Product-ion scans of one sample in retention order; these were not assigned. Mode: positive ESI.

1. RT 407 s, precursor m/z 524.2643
VERY STRONG, >70% at m/z 524.2582.
MEDIUM, 10-30% at m/z 436.2468.
WEAK, <10% at m/z 420.2526, 492.2277, 394.2378, 464.2438, 386.2232, 474.2144, 156.1015, 306.2399, 261.1792.

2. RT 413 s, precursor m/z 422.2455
VERY STRONG, >70% at m/z 390.2186.
STRONG, 30-70% at m/z 391.2218.
MEDIUM, 10-30% at m/z 422.2433.
WEAK, <10% at m/z 354.2417, 355.2451.

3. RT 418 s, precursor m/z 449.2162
VERY STRONG, >70% at m/z 449.2147.
WEAK, <10% at m/z 351.0519, 405.1827, 431.2032, 239.0002, 417.1451, 149.0959, 173.0961, 389.1937.

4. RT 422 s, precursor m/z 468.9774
VERY STRONG, >70% at m/z 468.9764.
MEDIUM, 10-30% at m/z 174.0671.
WEAK, <10% at m/z 169.0127, 175.0747, 186.0154, 342.0722, 326.9507, 300.9711, 324.0620.

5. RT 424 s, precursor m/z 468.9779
VERY STRONG, >70% at m/z 468.9765.
MEDIUM, 10-30% at m/z 174.0671.
WEAK, <10% at m/z 169.0127, 175.0748, 186.0154, 326.9504, 342.0724, 300.9709, 324.0619, 176.0786.

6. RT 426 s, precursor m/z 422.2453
VERY STRONG, >70% at m/z 390.2180.
WEAK, <10% at m/z 119.8807, 166.0728.

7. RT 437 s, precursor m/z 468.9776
VERY STRONG, >70% at m/z 468.9767.
MEDIUM, 10-30% at m/z 174.0672.
WEAK, <10% at m/z 169.0128, 175.0750, 186.0156, 300.9710, 342.0724, 326.9504, 324.0617, 318.0860.

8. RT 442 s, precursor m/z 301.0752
VERY STRONG, >70% at m/z 240.2317.
WEAK, <10% at m/z 301.0756.

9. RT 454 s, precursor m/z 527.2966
VERY STRONG, >70% at m/z 527.3003, 315.1175.
WEAK, <10% at m/z 300.0933, 333.1273, 367.1349, 256.1046, 255.0986, 509.2531, 381.1507, 423.2484, 245.1148, 109.0652, 161.0960, 271.1300, 187.1124.

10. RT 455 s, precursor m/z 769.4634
VERY STRONG, >70% at m/z 769.4595.
STRONG, 30-70% at m/z 710.4337.
MEDIUM, 10-30% at m/z 508.5765, 73.9567, 65.0874, 80.0204, 404.2771, 238.1255, 713.1375, 709.4328, 434.2346, 145.1448, 129.0837, 454.5022, 479.9807, 159.9808, 472.5642, 669.3766.

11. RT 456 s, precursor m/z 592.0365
VERY STRONG, >70% at m/z 372.1477.
STRONG, 30-70% at m/z 592.0345, 374.1449.
MEDIUM, 10-30% at m/z 258.1246.
WEAK, <10% at m/z 454.0726, 354.1377, 96.0805, 429.9901, 574.0236, 240.1146, 260.1222, 204.1380, 411.9801, 452.0717, 556.0535, 356.1336, 334.2398, 304.0729, 494.0987, 338.1267, 332.0528, 352.2504, 492.0986.

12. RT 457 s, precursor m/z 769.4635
VERY STRONG, >70% at m/z 769.4621.
STRONG, 30-70% at m/z 709.4393.
MEDIUM, 10-30% at m/z 691.4282.
WEAK, <10% at m/z 710.4385, 751.4465, 673.4062, 756.9772, 752.4226, 117.0542, 91.0960, 221.7965, 119.0249, 126.1212, 376.7861, 252.2228, 244.2046, 193.7912, 117.1554, 180.8244.

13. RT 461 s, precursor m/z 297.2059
VERY STRONG, >70% at m/z 297.2103, 197.1167, 123.0800, 205.1581.
STRONG, 30-70% at m/z 123.1165, 159.1019, 187.1477, 223.1700.
MEDIUM, 10-30% at m/z 85.0643, 105.0694, 149.0954, 279.1945, 177.1635, 121.1008, 147.1164, 163.1476, 145.1008, 135.1163, 107.0851, 95.0851, 129.0545, 133.1006, 237.1297, 255.1368, 279.1367, 269.1524, 237.1645, 83.0486, 119.0850, 251.1791, 109.1004.
WEAK, <10% at m/z 57.0703, 131.0852, 167.1071, 209.1336, 163.1125.

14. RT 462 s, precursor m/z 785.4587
VERY STRONG, >70% at m/z 785.4582, 725.4331.
STRONG, 30-70% at m/z 707.4215.
MEDIUM, 10-30% at m/z 767.4429, 689.4093.
WEAK, <10% at m/z 135.0805, 217.9725, 675.4684, 290.7398, 244.2604, 182.0747, 283.3356, 89.1134, 105.0700, 383.9462, 97.9898.

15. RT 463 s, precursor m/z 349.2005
VERY STRONG, >70% at m/z 349.1965.
MEDIUM, 10-30% at m/z 331.1895.
WEAK, <10% at m/z 221.1169, 249.1113, 267.1207, 203.1061, 257.1534, 303.1937, 285.1837, 247.0956, 271.1689, 219.1015, 193.0854, 289.1796, 275.1431, 313.1790, 265.1053, 276.1707, 271.1334, 275.1702, 289.1421, 229.1212, 243.1362, 331.1543, 247.1312, 109.1005, 201.1267, 257.1151, 261.1474, 191.1060, 159.1167, 257.1895, 239.1420, 299.1619, 229.1575, 161.0956.

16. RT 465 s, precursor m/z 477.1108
VERY STRONG, >70% at m/z 349.1976, 477.1102.
WEAK, <10% at m/z 291.0699, 273.0597, 229.1556, 143.0312, 257.1511, 149.0227.

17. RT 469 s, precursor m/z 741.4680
VERY STRONG, >70% at m/z 741.4666.
MEDIUM, 10-30% at m/z 681.4440.
WEAK, <10% at m/z 682.4519, 723.4519, 663.4291, 194.8151, 663.2464, 233.2430, 508.5257, 677.0516, 661.3527, 635.8278, 119.0137, 355.3148, 72.9610, 455.0729, 271.3020, 712.2337, 208.0701, 100.9134, 437.9543, 91.9565, 85.9239, 136.0743, 58.0575, 53.9397.

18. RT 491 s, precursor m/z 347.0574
VERY STRONG, >70% at m/z 347.0557.
WEAK, <10% at m/z 329.1747, 287.1633, 329.2114, 301.1802, 315.1585, 273.1462, 283.1656, 213.1276, 199.1119, 255.1739, 95.0853, 201.1275, 217.1217, 255.1384, 227.1430, 145.1011, 273.1845, 269.1527, 315.1951, 285.1840, 241.1238, 287.1301, 259.1331, 301.2170, 311.1628, 177.0910, 123.0800, 311.2011, 259.1697, 107.0857, 149.0963, 245.1176, 287.2003, 133.1020, 303.1936.

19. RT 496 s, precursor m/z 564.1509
VERY STRONG, >70% at m/z 476.1004, 96.0801.
STRONG, 30-70% at m/z 458.1520, 546.1365, 109.1007, 95.0490, 194.8174, 95.0851, 448.1034, 349.0776.
MEDIUM, 10-30% at m/z 294.1043, 149.1606, 319.3258, 69.9107, 387.0526, 139.1108, 367.0878, 177.9659, 135.0448, 87.8626, 92.8766, 194.0632, 221.1149, 206.9303, 342.8506, 156.1018, 86.9784, 93.1251.

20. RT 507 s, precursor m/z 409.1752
VERY STRONG, >70% at m/z 352.0807, 143.0320.
STRONG, 30-70% at m/z 365.2064, 173.0960, 391.2268, 225.1276, 349.1792, 391.1876, 109.1007, 107.0858, 281.1533, 123.0801, 147.1172, 149.0965, 223.1118, 119.0854, 335.1624, 133.1013, 145.1018, 377.1940, 85.0647, 199.0743, 109.0651, 243.1385, 95.0853, 159.0807, 187.1120, 105.0699, 253.1615, 241.1228, 189.1281, 203.1072, 183.1001, 349.2539.
MEDIUM, 10-30% at m/z 121.1011, 349.2150.

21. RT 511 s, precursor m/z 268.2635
VERY STRONG, >70% at m/z 268.2627.
WEAK, <10% at m/z 211.2046.

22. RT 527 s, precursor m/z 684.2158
VERY STRONG, >70% at m/z 520.3248.
STRONG, 30-70% at m/z 522.3403.
MEDIUM, 10-30% at m/z 521.3281.
WEAK, <10% at m/z 523.3430, 556.3018, 346.1845, 386.2157, 426.2469, 684.2115, 132.1013.

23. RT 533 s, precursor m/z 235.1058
VERY STRONG, >70% at m/z 235.1056.
STRONG, 30-70% at m/z 151.0387.
MEDIUM, 10-30% at m/z 111.0532.
WEAK, <10% at m/z 152.0419.

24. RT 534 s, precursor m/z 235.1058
VERY STRONG, >70% at m/z 235.1056.
STRONG, 30-70% at m/z 151.0386.
MEDIUM, 10-30% at m/z 111.0532.
WEAK, <10% at m/z 152.0419.

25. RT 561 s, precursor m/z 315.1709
VERY STRONG, >70% at m/z 315.1690.
STRONG, 30-70% at m/z 170.0851, 154.1080.
WEAK, <10% at m/z 283.1124, 153.1018, 114.9608, 269.1889, 186.1644, 251.0573, 297.1833, 181.0865, 273.1838, 255.1738, 283.1682, 115.9671, 297.3344, 147.0801.

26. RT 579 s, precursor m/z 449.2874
VERY STRONG, >70% at m/z 449.2865.
MEDIUM, 10-30% at m/z 426.1382, 421.1328, 444.1488.
WEAK, <10% at m/z 403.1228, 383.0937, 408.1302, 95.0856, 431.2926, 159.1172, 163.1125.

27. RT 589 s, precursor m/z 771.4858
VERY STRONG, >70% at m/z 771.4831.
MEDIUM, 10-30% at m/z 184.0726.
WEAK, <10% at m/z 195.0019, 104.1063, 749.0216, 333.6907, 151.0836, 401.8979, 193.0358, 202.0266, 178.1717.

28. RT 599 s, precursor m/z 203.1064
VERY STRONG, >70% at m/z 203.1043.
MEDIUM, 10-30% at m/z 147.0434.
WEAK, <10% at m/z 161.0953, 175.1110, 188.0823, 147.1158, 175.0744, 57.0695, 185.0951, 133.1001, 161.1318, 157.1005, 147.0795, 143.0851, 175.1476, 119.0852, 143.1611, 121.1003, 105.0695, 95.0852, 161.0589.

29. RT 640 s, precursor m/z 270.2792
VERY STRONG, >70% at m/z 270.2782.
WEAK, <10% at m/z 88.0750.

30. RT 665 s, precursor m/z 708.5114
VERY STRONG, >70% at m/z 551.3264, 495.2641.
STRONG, 30-70% at m/z 607.3888.
WEAK, <10% at m/z 455.2236, 581.3638, 454.2210, 439.2012, 328.0803, 327.0767, 663.4546, 329.0825, 582.3685, 453.2174, 580.3617, 456.2271, 446.3481, 71.0840, 85.0995, 552.3275.

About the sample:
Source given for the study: environmental samples
MS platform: LTQ Orbitrap Elite
Run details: setting: pier ocean water; latitude and longitude as deposited: 32.87 N, 117.26 W; method: LC-MS/MS positive mode, LTQ Orbitrap Elite; extract: PPL solid-phase extraction; material: seawater or river water
Data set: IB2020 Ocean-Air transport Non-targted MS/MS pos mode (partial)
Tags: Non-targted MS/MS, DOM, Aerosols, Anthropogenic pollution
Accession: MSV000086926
